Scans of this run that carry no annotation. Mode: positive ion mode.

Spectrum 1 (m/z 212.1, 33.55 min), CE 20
data = [(212.1, 100)]

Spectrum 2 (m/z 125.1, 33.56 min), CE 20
data = [(125.1, 100)]

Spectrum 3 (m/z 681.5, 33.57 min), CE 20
data = [(607.4, 21), (608.4, 10), (663.5, 100), (664.5, 64), (665.5, 12)]

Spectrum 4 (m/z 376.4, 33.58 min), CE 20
data = [(341.3, 100)]

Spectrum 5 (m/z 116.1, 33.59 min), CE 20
data = [(70.1, 37), (72.1, 100)]

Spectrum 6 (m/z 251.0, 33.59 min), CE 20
data = [(197.0, 46), (224.0, 88), (242.0, 100), (251.0, 44)]

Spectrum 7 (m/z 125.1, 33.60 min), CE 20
data = [(84.0, 82), (125.1, 100)]

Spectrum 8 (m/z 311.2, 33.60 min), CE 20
data = [(91.1, 100), (311.2, 44)]

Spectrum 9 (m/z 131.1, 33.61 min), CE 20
data = [(86.1, 100), (131.1, 23)]

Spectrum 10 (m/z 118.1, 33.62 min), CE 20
data = [(72.1, 100)]

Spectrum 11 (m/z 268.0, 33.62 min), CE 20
data = [(224.0, 44), (242.0, 47), (251.0, 100), (252.0, 22)]

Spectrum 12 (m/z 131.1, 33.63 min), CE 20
data = [(86.1, 100), (89.1, 20), (131.1, 27)]

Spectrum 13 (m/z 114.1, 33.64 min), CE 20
data = [(70.1, 86), (114.1, 100), (114.1, 32)]

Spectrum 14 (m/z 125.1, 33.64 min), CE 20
data = [(125.1, 100)]

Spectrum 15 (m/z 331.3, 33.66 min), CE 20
data = [(91.1, 100)]

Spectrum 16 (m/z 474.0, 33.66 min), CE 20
data = [(465.0, 82), (474.0, 100)]

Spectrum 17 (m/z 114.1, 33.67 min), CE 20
data = [(70.1, 100), (114.1, 81)]

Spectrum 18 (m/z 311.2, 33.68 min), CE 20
data = [(91.1, 100), (149.0, 27), (311.2, 45)]

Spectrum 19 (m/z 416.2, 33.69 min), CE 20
data = [(119.1, 100)]

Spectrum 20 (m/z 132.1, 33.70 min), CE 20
data = [(86.1, 100), (89.1, 24)]

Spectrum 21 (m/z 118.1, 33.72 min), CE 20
data = [(70.1, 26), (72.1, 100)]

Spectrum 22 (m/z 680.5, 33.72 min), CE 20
data = [(607.4, 25), (608.4, 9), (663.5, 100), (664.5, 45), (665.5, 12)]

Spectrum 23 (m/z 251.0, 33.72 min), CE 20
data = [(197.0, 57), (224.0, 100), (242.0, 55), (251.0, 65)]

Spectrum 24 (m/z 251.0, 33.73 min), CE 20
data = [(197.0, 52), (224.0, 83), (242.0, 100), (251.0, 60)]

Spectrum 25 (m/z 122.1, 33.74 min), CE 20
data = [(122.1, 100)]

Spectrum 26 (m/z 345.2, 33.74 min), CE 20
data = [(99.0, 100)]

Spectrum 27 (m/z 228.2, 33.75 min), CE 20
data = [(69.1, 57), (81.1, 100), (95.1, 96), (100.1, 47), (109.1, 55), (175.2, 42)]

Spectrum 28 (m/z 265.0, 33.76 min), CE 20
data = [(197.0, 13), (224.0, 55), (242.0, 49), (251.0, 100), (252.0, 28)]

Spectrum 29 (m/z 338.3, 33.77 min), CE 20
data = [(83.1, 43), (90.1, 74), (338.4, 100)]

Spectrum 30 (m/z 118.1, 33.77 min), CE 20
data = [(72.1, 100)]

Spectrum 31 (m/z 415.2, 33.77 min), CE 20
data = [(119.1, 100)]

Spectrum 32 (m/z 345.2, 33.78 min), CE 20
data = [(345.2, 100)]

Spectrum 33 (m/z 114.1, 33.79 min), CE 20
data = [(70.1, 93), (114.1, 100)]

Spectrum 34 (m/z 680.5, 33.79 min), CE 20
data = [(607.4, 22), (663.5, 100), (664.5, 41), (665.5, 8), (665.5, 11)]

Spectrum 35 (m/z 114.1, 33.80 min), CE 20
data = [(70.1, 75), (114.1, 100)]

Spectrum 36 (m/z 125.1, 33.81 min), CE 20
data = [(84.0, 66), (125.1, 100)]

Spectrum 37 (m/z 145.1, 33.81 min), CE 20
data = [(98.1, 100)]

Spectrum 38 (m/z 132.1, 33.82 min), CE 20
data = [(86.1, 100)]

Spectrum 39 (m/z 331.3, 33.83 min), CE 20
data = [(91.1, 100), (149.0, 30)]

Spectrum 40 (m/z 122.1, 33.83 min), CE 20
data = [(122.1, 100)]

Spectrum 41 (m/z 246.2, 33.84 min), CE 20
data = [(246.2, 100)]

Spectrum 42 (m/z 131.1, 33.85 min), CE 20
data = [(86.1, 100), (131.1, 18)]

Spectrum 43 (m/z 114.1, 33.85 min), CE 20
data = [(70.1, 81), (114.1, 100)]

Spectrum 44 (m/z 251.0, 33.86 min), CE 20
data = [(197.0, 62), (224.0, 100), (242.0, 66), (251.0, 63)]

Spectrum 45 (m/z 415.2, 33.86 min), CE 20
data = [(119.1, 100)]

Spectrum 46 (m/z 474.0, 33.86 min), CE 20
data = [(465.0, 93), (474.0, 100)]

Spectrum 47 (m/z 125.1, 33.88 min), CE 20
data = [(84.0, 74), (125.1, 100)]

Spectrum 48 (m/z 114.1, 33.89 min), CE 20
data = [(70.1, 80), (114.1, 100)]

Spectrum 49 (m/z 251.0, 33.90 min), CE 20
data = [(197.0, 52), (224.0, 100), (242.0, 79), (251.0, 51)]

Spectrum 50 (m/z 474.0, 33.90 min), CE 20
data = [(474.0, 100)]

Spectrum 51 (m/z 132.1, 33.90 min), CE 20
data = [(86.1, 100)]

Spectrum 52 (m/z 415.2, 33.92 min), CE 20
data = [(119.1, 100)]

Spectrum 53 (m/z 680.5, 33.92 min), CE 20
data = [(607.4, 18), (608.4, 12), (663.5, 100), (664.5, 43), (665.5, 13)]

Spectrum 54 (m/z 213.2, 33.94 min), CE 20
data = [(212.1, 100)]

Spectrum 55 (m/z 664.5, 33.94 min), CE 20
data = [(663.5, 100)]

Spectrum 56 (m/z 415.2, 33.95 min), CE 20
data = [(119.1, 100)]

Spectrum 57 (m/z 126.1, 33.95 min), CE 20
data = [(125.1, 100)]

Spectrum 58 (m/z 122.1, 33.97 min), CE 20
data = [(122.1, 100)]

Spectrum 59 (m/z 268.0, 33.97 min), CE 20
data = [(99.0, 13), (197.0, 13), (224.0, 45), (242.0, 47), (251.0, 100), (252.0, 30)]

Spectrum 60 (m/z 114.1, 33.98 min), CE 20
data = [(70.1, 100), (114.1, 66)]

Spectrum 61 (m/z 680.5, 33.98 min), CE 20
data = [(607.4, 23), (663.5, 100), (664.5, 53), (665.5, 14)]

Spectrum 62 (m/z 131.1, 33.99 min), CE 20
data = [(86.1, 100)]

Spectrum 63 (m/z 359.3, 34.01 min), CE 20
data = [(163.1, 100)]

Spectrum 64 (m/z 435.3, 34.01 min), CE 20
data = [(119.1, 100), (120.1, 80), (416.2, 70)]

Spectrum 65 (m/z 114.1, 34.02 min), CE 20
data = [(70.1, 53), (114.1, 100)]

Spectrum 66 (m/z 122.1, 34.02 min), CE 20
data = [(80.1, 34), (122.1, 100)]

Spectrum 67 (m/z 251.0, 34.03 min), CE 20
data = [(197.0, 57), (224.0, 100), (242.0, 70), (251.0, 69)]

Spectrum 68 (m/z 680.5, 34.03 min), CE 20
data = [(607.4, 24), (663.5, 100), (664.5, 56), (665.5, 15)]

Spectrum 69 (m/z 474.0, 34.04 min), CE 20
data = [(465.0, 64), (474.0, 100)]

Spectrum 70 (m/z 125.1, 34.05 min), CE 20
data = [(84.0, 63), (125.1, 100)]

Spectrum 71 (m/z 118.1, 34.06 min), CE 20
data = [(70.1, 14), (72.1, 100)]

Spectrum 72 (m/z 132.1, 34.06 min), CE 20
data = [(86.1, 100), (89.1, 21)]

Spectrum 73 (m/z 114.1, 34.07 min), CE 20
data = [(70.1, 100), (114.1, 87)]

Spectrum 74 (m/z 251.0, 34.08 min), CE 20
data = [(197.0, 55), (224.0, 100), (242.0, 72), (251.0, 51)]

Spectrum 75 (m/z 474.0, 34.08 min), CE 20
data = [(114.1, 99), (465.0, 100), (474.0, 97)]

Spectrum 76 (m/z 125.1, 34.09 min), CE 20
data = [(84.0, 67), (125.1, 100)]

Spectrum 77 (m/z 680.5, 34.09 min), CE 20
data = [(607.4, 22), (663.5, 100), (664.5, 43), (665.5, 12)]

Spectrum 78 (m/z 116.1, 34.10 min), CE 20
data = [(70.1, 40), (72.1, 100), (114.1, 14)]

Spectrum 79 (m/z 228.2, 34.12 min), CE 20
data = [(67.1, 50), (95.1, 100), (109.1, 68)]

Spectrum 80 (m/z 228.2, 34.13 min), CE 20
data = [(83.1, 47), (95.1, 100), (109.1, 91)]

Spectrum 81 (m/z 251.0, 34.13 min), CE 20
data = [(197.0, 46), (224.0, 100), (242.0, 68), (251.0, 34)]

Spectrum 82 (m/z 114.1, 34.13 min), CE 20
data = [(70.1, 100), (114.1, 53)]

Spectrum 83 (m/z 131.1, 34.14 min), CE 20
data = [(86.1, 100), (89.1, 29)]

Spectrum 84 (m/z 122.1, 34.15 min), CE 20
data = [(122.1, 100)]

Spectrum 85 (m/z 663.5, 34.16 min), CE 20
data = [(663.5, 100)]

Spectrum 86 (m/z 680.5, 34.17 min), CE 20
data = [(607.4, 20), (663.5, 100), (664.5, 53), (665.5, 13)]

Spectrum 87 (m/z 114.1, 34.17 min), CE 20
data = [(70.1, 90), (114.1, 100)]

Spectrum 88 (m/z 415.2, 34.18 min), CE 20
data = [(119.1, 100)]

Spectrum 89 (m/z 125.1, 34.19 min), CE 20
data = [(125.1, 100)]

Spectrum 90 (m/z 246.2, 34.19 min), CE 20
data = [(246.2, 100)]

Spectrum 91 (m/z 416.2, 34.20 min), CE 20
data = [(119.1, 100)]

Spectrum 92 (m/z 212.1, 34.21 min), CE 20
data = [(212.1, 100)]

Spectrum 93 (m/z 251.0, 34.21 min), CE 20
data = [(197.0, 58), (224.0, 100), (242.0, 93), (251.0, 37)]

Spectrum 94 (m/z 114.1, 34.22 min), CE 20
data = [(70.1, 100), (114.1, 98)]

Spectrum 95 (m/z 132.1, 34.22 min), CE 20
data = [(86.1, 100), (89.1, 24)]

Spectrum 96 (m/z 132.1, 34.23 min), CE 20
data = [(86.1, 100)]

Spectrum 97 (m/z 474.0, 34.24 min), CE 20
data = [(465.0, 63), (474.0, 100)]

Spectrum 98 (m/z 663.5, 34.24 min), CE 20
data = [(663.5, 100)]

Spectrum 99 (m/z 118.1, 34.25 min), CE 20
data = [(72.1, 100)]

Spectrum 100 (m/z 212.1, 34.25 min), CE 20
data = [(212.1, 100)]

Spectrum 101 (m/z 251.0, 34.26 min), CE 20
data = [(197.0, 51), (224.0, 100), (242.0, 81), (251.0, 46)]

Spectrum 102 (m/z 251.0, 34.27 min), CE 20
data = [(197.0, 61), (224.0, 77), (242.0, 100), (251.0, 52)]

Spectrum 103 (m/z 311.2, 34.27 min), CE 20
data = [(91.1, 100), (311.2, 48)]

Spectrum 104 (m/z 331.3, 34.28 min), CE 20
data = [(91.1, 100), (149.0, 38)]

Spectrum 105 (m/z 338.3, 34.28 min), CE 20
data = [(90.1, 100), (338.4, 83)]

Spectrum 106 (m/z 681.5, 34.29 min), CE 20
data = [(607.4, 19), (663.5, 100), (664.5, 50), (665.5, 13)]

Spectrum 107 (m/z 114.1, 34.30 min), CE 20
data = [(70.1, 100), (114.1, 93)]

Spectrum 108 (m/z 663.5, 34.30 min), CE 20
data = [(663.5, 100)]

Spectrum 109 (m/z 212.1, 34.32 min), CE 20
data = [(212.1, 100)]

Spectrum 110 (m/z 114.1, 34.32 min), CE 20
data = [(70.1, 78), (114.1, 100)]

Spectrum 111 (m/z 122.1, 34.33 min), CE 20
data = [(122.1, 100)]

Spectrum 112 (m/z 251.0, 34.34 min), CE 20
data = [(197.0, 79), (224.0, 100), (242.0, 84), (251.0, 58)]

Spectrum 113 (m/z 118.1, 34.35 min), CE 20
data = [(72.1, 100)]

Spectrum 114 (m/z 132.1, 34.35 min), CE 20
data = [(86.1, 100)]

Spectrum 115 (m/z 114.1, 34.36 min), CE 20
data = [(70.1, 51), (114.1, 100)]

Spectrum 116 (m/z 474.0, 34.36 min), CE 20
data = [(465.0, 100), (466.0, 82), (474.0, 88)]

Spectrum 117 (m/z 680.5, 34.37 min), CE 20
data = [(607.4, 20), (608.4, 7), (663.5, 100), (664.5, 49), (665.5, 9)]

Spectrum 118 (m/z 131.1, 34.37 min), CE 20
data = [(84.1, 18), (86.1, 100), (89.1, 17), (131.1, 19)]

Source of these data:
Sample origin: Homo sapiens
Instrument: Bruker Impact II QqTOF
Study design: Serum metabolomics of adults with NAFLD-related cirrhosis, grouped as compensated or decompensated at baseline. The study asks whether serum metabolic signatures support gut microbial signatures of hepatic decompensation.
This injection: method: HILIC; SeQuant ZIC-pHILIC Column; Bruker Impact II QqTOF; material: serum; clinical group: compensated NAFLD-related cirrhosis; chromatography: HILIC; SeQuant ZIC-pHILIC Column
Project: Cirrhosis-related metabolomics study
